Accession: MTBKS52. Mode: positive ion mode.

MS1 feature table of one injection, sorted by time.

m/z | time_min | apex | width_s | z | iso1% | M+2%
258.882 | 0.06 | 1.3e1 | 4 | - | - | -
142.963 | 0.08 | 1.8e1 | 3 | - | - | -
182.981 | 0.08 | 1.3e1 | 4 | - | - | -
186.959 | 0.10 | 2.0e1 | 5 | - | - | -
118.942 | 0.10 | 8.1e0 | 5 | - | - | -
130.972 | 0.14 | 3.0e1 | 4 | - | - | -
142.966 | 0.14 | 2.2e1 | 2 | - | - | -
145.969 | 0.14 | 1.2e1 | 4 | - | - | -
156.963 | 0.15 | 7.0e0 | 4 | - | - | -
303.893 | 0.16 | 1.1e1 | 5 | - | - | -
185.988 | 0.17 | 1.7e1 | 6 | - | - | -
102.950 | 0.17 | 6.1e0 | 3 | - | - | -
128.957 | 0.20 | 2.3e1 | 9 | - | - | -
139.972 | 0.21 | 1.7e1 | 4 | - | - | -
121.119 | 0.21 | 6.5e0 | 4 | - | - | -
149.955 | 0.21 | 6.1e0 | 5 | - | - | -
143.964 | 0.23 | 2.8e1 | 9 | - | - | -
156.968 | 0.23 | 5.1e0 | 6 | - | - | -
135.945 | 0.24 | 1.5e1 | 11 | - | - | -
236.943 | 0.25 | 6.1e0 | 8 | - | - | -
201.013 | 0.25 | 1.3e1 | 3 | - | - | -
128.953 | 0.30 | 2.9e1 | 5 | - | - | -
114.971 | 0.31 | 8.9e0 | 6 | - | - | -
130.969 | 0.36 | 3.6e1 | 7 | - | - | -
102.095 | 0.36 | 2.1e1 | 23 | - | - | -
186.960 | 0.41 | 1.7e1 | 5 | - | - | -
135.945 | 0.41 | 1.5e1 | 4 | - | - | -
111.982 | 0.42 | 7.1e0 | 2 | - | - | -
155.005 | 0.45 | 3.4e1 | 8 | - | - | -
159.972 | 0.45 | 9.1e0 | 4 | - | - | -
140.959 | 0.45 | 8.1e0 | 4 | - | - | -
182.987 | 0.46 | 1.2e1 | 4 | - | - | -
135.950 | 0.48 | 1.1e1 | 4 | - | - | -
303.883 | 0.50 | 7.1e0 | 3 | - | - | -
128.957 | 0.51 | 3.0e1 | 4 | - | - | -
185.989 | 0.51 | 2.0e1 | 8 | - | - | -
142.961 | 0.51 | 1.5e1 | 5 | - | - | -
143.962 | 0.52 | 3.2e1 | 14 | - | - | -
128.953 | 0.53 | 2.9e1 | 3 | - | - | -
130.968 | 0.53 | 2.8e1 | 8 | - | - | -
114.979 | 0.53 | 7.5e0 | 5 | - | - | -
156.978 | 0.53 | 5.1e0 | 4 | - | - | -
102.092 | 0.54 | 1.7e1 | 5 | - | - | -
201.014 | 0.57 | 1.6e1 | 4 | - | - | -
112.956 | 0.58 | 7.1e0 | 3 | - | - | -
107.071 | 0.60 | 9.4e0 | 2 | - | - | -
149.960 | 0.60 | 7.6e0 | 7 | - | - | -
139.968 | 0.61 | 2.4e1 | 11 | - | - | -
135.948 | 0.61 | 1.5e1 | 12 | - | - | -
118.947 | 0.61 | 1.2e1 | 6 | - | - | -
141.003 | 0.62 | 6.1e0 | 4 | - | - | -
107.953 | 0.63 | 5.5e0 | 3 | - | - | -
303.895 | 0.65 | 8.7e0 | 3 | - | - | -
112.111 | 0.67 | 1.2e1 | 2 | - | - | -
118.944 | 0.67 | 1.0e1 | 4 | - | - | -
129.142 | 0.69 | 1.6e1 | 2 | - | - | -
755.847 | 0.71 | 4.0e1 | 3 | - | - | -
117.949 | 0.71 | 3.7e1 | 2 | - | - | -
149.956 | 0.71 | 2.5e1 | 4 | - | - | -
297.949 | 0.71 | 2.4e1 | 4 | - | - | -
869.813 | 0.71 | 2.1e1 | 4 | - | - | -
724.851 | 0.71 | 1.9e1 | 3 | - | - | -
115.989 | 0.71 | 1.8e1 | 3 | - | - | -
151.958 | 0.71 | 1.8e1 | 3 | - | - | -
285.049 | 0.71 | 6.1e0 | 4 | - | - | -
244.873 | 0.72 | 4.8e1 | 3 | - | - | -
100.027 | 0.72 | 4.4e1 | 5 | - | - | -
610.895 | 0.72 | 4.3e1 | 3 | - | - | -
215.916 | 0.72 | 4.1e1 | 4 | - | - | -
613.876 | 0.72 | 3.7e1 | 3 | - | - | -
417.863 | 0.72 | 3.5e1 | 3 | - | - | -
171.069 | 0.72 | 3.2e1 | 3 | - | - | -
482.861 | 0.72 | 2.7e1 | 4 | - | - | -
733.753 | 0.72 | 1.4e1 | 2 | - | - | -
123.045 | 0.73 | 4.6e1 | 5 | - | - | -
327.896 | 0.73 | 3.5e1 | 4 | - | - | -
102.024 | 0.74 | 1.0e1 | 3 | - | - | -
486.709 | 0.84 | 3.4e1 | 3 | - | - | -
133.065 | 0.85 | 3.6e1 | 3 | - | - | -
312.827 | 0.85 | 2.6e1 | 5 | - | - | -
608.784 | 0.85 | 3.7e1 | 3 | - | - | -
320.968 | 0.85 | 1.6e1 | 3 | - | - | -
214.063 | 0.86 | 3.1e1 | 3 | - | - | -
118.089 | 0.87 | 4.5e1 | 3 | - | - | -
277.034 | 0.90 | 2.5e1 | 3 | - | - | -
350.774 | 0.90 | 1.8e1 | 3 | - | - | -
247.050 | 0.92 | 4.6e1 | 6 | - | - | -
351.068 | 0.92 | 2.5e1 | 6 | - | - | -
441.106 | 0.93 | 4.7e1 | 3 | - | - | -
327.126 | 0.93 | 3.3e1 | 2 | - | - | -
686.243 | 0.94 | 4.8e1 | 2 | - | - | -
115.043 | 0.94 | 3.0e1 | 3 | - | - | -
133.062 | 0.94 | 2.8e1 | 5 | - | - | -
1921.082 | 0.95 | 4.5e1 | 2 | - | - | -
1922.120 | 0.95 | 3.3e1 | 3 | - | - | -
120.067 | 0.95 | 2.7e1 | 4 | - | - | -
322.087 | 0.96 | 3.3e1 | 3 | - | - | -
558.089 | 0.96 | 3.2e1 | 5 | - | - | -
726.200 | 0.96 | 2.9e1 | 2 | - | - | -
643.169 | 0.96 | 4.8e1 | 3 | - | - | -
775.138 | 0.96 | 3.4e1 | 7 | - | - | -
106.051 | 0.96 | 2.6e1 | 6 | - | - | -
354.111 | 0.96 | 2.2e1 | 4 | - | - | -
1544.344 | 0.97 | 4.5e1 | 3 | - | - | -
499.116 | 0.97 | 3.4e1 | 5 | - | - | -
1231.216 | 0.97 | 1.6e1 | 4 | - | - | -
1239.195 | 0.98 | 4.6e1 | 3 | - | - | -
777.114 | 0.98 | 4.3e1 | 3 | - | - | -
455.017 | 0.98 | 4.1e1 | 4 | - | - | -
861.112 | 0.98 | 3.4e1 | 5 | - | - | -
519.007 | 0.98 | 3.4e1 | 3 | - | - | -
874.075 | 0.98 | 3.3e1 | 6 | - | - | -
836.118 | 0.99 | 4.3e1 | 4 | - | - | -
805.176 | 0.99 | 3.5e1 | 4 | - | - | -
1203.233 | 0.99 | 2.8e1 | 5 | - | - | -
509.021 | 0.99 | 1.8e1 | 4 | - | - | -
486.043 | 0.99 | 1.5e1 | 2 | - | - | -
837.127 | 1.00 | 4.4e1 | 7 | - | - | -
1202.252 | 1.00 | 3.2e1 | 4 | - | - | -
210.944 | 1.01 | 2.6e1 | 5 | - | - | -
843.152 | 1.01 | 2.4e1 | 3 | - | - | -
102.053 | 1.01 | 1.9e1 | 4 | - | - | -
157.019 | 1.01 | 2.2e1 | 3 | - | - | -
174.897 | 1.01 | 1.5e1 | 3 | - | - | -
1201.237 | 1.02 | 4.1e1 | 3 | - | - | -
314.981 | 1.02 | 2.5e1 | 4 | - | - | -
307.088 | 1.02 | 2.1e1 | 4 | - | - | -
497.024 | 1.02 | 9.9e0 | 5 | - | - | -
463.069 | 1.03 | 2.5e1 | 3 | - | - | -
470.986 | 1.03 | 7.1e0 | 4 | - | - | -
363.012 | 1.04 | 1.2e1 | 4 | - | - | -
397.046 | 1.05 | 2.7e1 | 7 | - | - | -
531.071 | 1.05 | 2.4e1 | 13 | - | - | -
897.075 | 1.05 | 1.8e1 | 3 | - | - | -
305.144 | 1.06 | 1.4e1 | 4 | - | - | -
106.049 | 1.07 | 1.4e1 | 7 | - | - | -
496.007 | 1.07 | 1.1e1 | 5 | - | - | -
460.214 | 1.07 | 2.1e1 | 3 | - | - | -
102.095 | 1.07 | 1.1e1 | 6 | - | - | -
602.081 | 1.07 | 8.1e0 | 6 | - | - | -
553.049 | 1.08 | 1.5e1 | 4 | - | - | -
149.068 | 1.08 | 7.1e0 | 10 | - | - | -
285.918 | 1.09 | 9.1e0 | 6 | - | - | -
322.088 | 1.09 | 8.1e0 | 7 | - | - | -
499.108 | 1.10 | 1.7e1 | 3 | - | - | -
623.063 | 1.10 | 1.3e1 | 4 | - | - | -
277.033 | 1.11 | 4.2e1 | 3 | - | - | -
657.069 | 1.11 | 5.2e0 | 4 | - | - | -
113.024 | 1.12 | 1.6e1 | 4 | - | - | -
244.002 | 1.12 | 1.5e1 | 4 | - | - | -
321.970 | 1.12 | 2.0e1 | 6 | - | - | -
280.951 | 1.12 | 1.9e1 | 7 | - | - | -
125.028 | 1.12 | 1.1e1 | 5 | - | - | -
603.097 | 1.12 | 9.1e0 | 5 | - | - | -
293.015 | 1.12 | 7.1e0 | 5 | - | - | -
495.012 | 1.13 | 2.5e1 | 6 | - | - | -
120.074 | 1.13 | 9.1e0 | 3 | - | - | -
389.990 | 1.13 | 7.1e0 | 5 | - | - | -
530.060 | 1.14 | 8.1e0 | 3 | - | - | -
558.089 | 1.15 | 1.8e1 | 5 | - | - | -
477.168 | 1.15 | 7.1e0 | 2 | - | - | -
476.158 | 1.16 | 2.1e1 | 5 | - | - | -
102.060 | 1.16 | 1.5e1 | 9 | - | - | -
576.095 | 1.16 | 9.1e0 | 6 | - | - | -
159.946 | 1.16 | 8.1e0 | 3 | - | - | -
348.076 | 1.17 | 1.7e1 | 5 | - | - | -
139.037 | 1.17 | 1.6e1 | 3 | - | - | -
603.063 | 1.17 | 1.0e1 | 6 | - | - | -
114.969 | 1.17 | 5.1e0 | 4 | - | - | -
363.006 | 1.18 | 4.8e1 | 5 | - | - | -
613.156 | 1.18 | 2.0e1 | 5 | - | - | -
227.018 | 1.18 | 1.1e1 | 3 | - | - | -
130.972 | 1.18 | 8.3e0 | 4 | - | - | -
435.028 | 1.18 | 1.0e1 | 3 | - | - | -
275.997 | 1.19 | 4.2e1 | 10 | - | - | -
276.121 | 1.19 | 3.9e1 | 3 | - | - | -
494.000 | 1.19 | 1.3e1 | 4 | - | - | -
126.977 | 1.19 | 6.1e0 | 5 | - | - | -
157.018 | 1.20 | 2.3e1 | 6 | - | - | -
245.001 | 1.20 | 1.2e1 | 5 | - | - | -
158.962 | 1.21 | 1.5e1 | 4 | - | - | -
141.962 | 1.22 | 4.2e1 | 11 | - | - | -
210.935 | 1.23 | 5.1e0 | 6 | - | - | -
514.121 | 1.25 | 2.3e1 | 2 | - | - | -
143.957 | 1.25 | 1.2e1 | 2 | - | - | -
104.069 | 1.25 | 7.3e0 | 4 | - | - | -
396.041 | 1.26 | 3.3e1 | 10 | - | - | -
277.109 | 1.26 | 2.6e1 | 4 | - | - | -
147.080 | 1.26 | 2.5e1 | 2 | - | - | -
264.027 | 1.26 | 1.5e1 | 4 | - | - | -
175.033 | 1.26 | 6.1e0 | 4 | - | - | -
152.062 | 1.28 | 3.7e1 | 6 | - | - | -
136.069 | 1.28 | 2.0e1 | 4 | - | - | -
155.005 | 1.28 | 1.3e1 | 7 | - | - | -
127.041 | 1.29 | 2.4e1 | 13 | - | - | -
325.121 | 1.29 | 1.2e1 | 4 | - | - | -
138.057 | 1.29 | 9.1e0 | 8 | - | - | -
738.135 | 1.29 | 1.1e1 | 3 | - | - | -
104.110 | 1.30 | 4.7e1 | 11 | - | - | -
271.983 | 1.30 | 6.7e0 | 5 | - | - | -
